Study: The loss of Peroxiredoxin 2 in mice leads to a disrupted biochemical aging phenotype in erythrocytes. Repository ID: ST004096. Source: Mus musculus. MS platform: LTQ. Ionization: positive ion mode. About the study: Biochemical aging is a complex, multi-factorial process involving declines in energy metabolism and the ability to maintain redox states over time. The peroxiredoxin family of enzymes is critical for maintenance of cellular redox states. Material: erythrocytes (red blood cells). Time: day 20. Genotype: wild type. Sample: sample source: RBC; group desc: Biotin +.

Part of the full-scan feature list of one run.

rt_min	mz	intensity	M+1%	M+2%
6.02	453.9	9.1e5	29	-
6.02	742.3	2.8e5	46	-
6.02	826.9	2.3e5	-	-
6.02	720.5	9.5e4	71	-
6.02	835.1	8.7e4	-	-
6.02	819.3	6.4e4	-	-
6.04	512.2	1.0e5	33	-
6.04	829.4	1.2e5	-	-
6.04	161.0	1.1e5	-	-
6.05	834.6	7.5e4	-	-
6.07	359.3	1.6e5	31	-
6.09	391.1	2.0e5	-	-
6.09	738.2	8.4e4	56	20
6.09	828.6	7.3e4	-	-
6.10	409.1	4.2e5	-	-
6.10	408.5	8.0e4	-	-
6.11	307.0	8.1e4	-	-
6.11	830.5	9.1e4	58	-
6.11	208.0	7.5e4	-	-
6.13	326.7	6.7e4	34	-
6.13	328.7	8.7e4	-	-
6.13	526.1	6.9e4	-	-
6.14	172.9	6.4e5	-	-
6.14	174.9	3.7e5	-	-
6.14	177.0	2.2e5	-	-
6.14	206.0	1.0e5	-	-
6.14	176.0	9.3e4	-	-
6.14	789.3	6.5e4	-	-
6.15	412.2	1.3e5	-	-
6.15	167.0	1.3e5	-	-
6.15	805.2	9.4e4	-	-
6.15	330.7	6.5e4	-	-
6.15	484.0	1.1e5	36	-
6.16	208.7	1.9e5	-	-
6.16	394.5	1.7e5	-	-
6.16	302.8	7.0e4	-	-
6.17	784.4	2.0e5	59	-
6.17	806.7	7.5e4	-	-
6.18	329.9	7.4e4	-	-
6.18	186.3	6.6e4	-	-
6.19	204.7	3.2e5	-	-
6.19	407.4	7.1e4	-	-
6.19	180.8	9.9e5	-	-
6.19	411.5	1.7e5	-	-
6.19	302.5	9.0e4	-	-
6.19	828.4	7.1e4	-	-
6.20	102.2	2.7e5	-	-
6.20	338.3	8.6e4	-	-
6.20	166.1	8.3e4	-	-
6.21	148.9	5.1e5	-	-
6.21	206.7	1.9e5	-	-
6.21	401.4	1.3e5	41	19
6.21	194.8	2.0e5	-	-
6.21	666.3	8.0e4	48	-
6.23	806.4	1.2e5	-	-
6.23	101.2	1.1e5	-	-
6.23	423.0	2.7e5	31	14
6.24	852.2	2.0e5	-	-
6.24	433.2	1.2e5	-	-
6.24	858.7	8.3e4	-	-
6.24	857.5	6.8e4	76	-
6.24	478.0	6.7e4	-	-
6.25	853.5	5.6e5	33	17
6.25	435.3	4.5e5	-	-
6.25	441.3	1.1e5	-	-
6.25	860.1	8.7e4	31	-
6.25	187.0	8.5e4	-	-
6.25	477.8	7.9e4	49	-
6.25	807.5	7.0e4	-	-
6.25	419.0	2.1e6	27	6
6.25	854.1	2.8e5	34	21
6.25	829.5	2.0e5	-	-
6.25	434.2	1.5e5	-	-
6.25	859.2	9.9e4	-	-
6.25	164.3	9.2e4	-	-
6.25	155.1	7.4e4	-	-
6.26	180.1	2.1e5	-	-
6.26	394.5	1.7e5	-	-
6.26	764.3	1.2e5	51	-
6.26	200.9	1.1e5	-	-
6.26	204.1	9.8e4	-	-
6.26	831.0	7.7e4	39	-
6.27	198.9	2.5e5	-	-
6.27	792.4	6.4e4	55	24
6.27	825.4	6.4e4	81	-
6.27	435.8	4.1e5	19	5
6.27	164.9	3.6e5	-	-
6.27	196.9	1.7e5	-	-
6.27	828.6	1.1e5	-	-
6.27	830.6	1.0e5	-	-
6.27	810.4	7.2e4	-	-
6.27	163.1	6.8e4	-	-
6.31	246.1	7.8e4	-	-
6.31	410.9	7.6e4	-	-
6.31	204.1	8.8e4	-	-
6.33	203.1	8.4e4	-	-
6.34	172.1	7.2e4	-	-
6.35	324.3	1.9e5	28	-
6.35	202.0	7.1e4	-	-
6.37	195.2	1.5e5	-	-
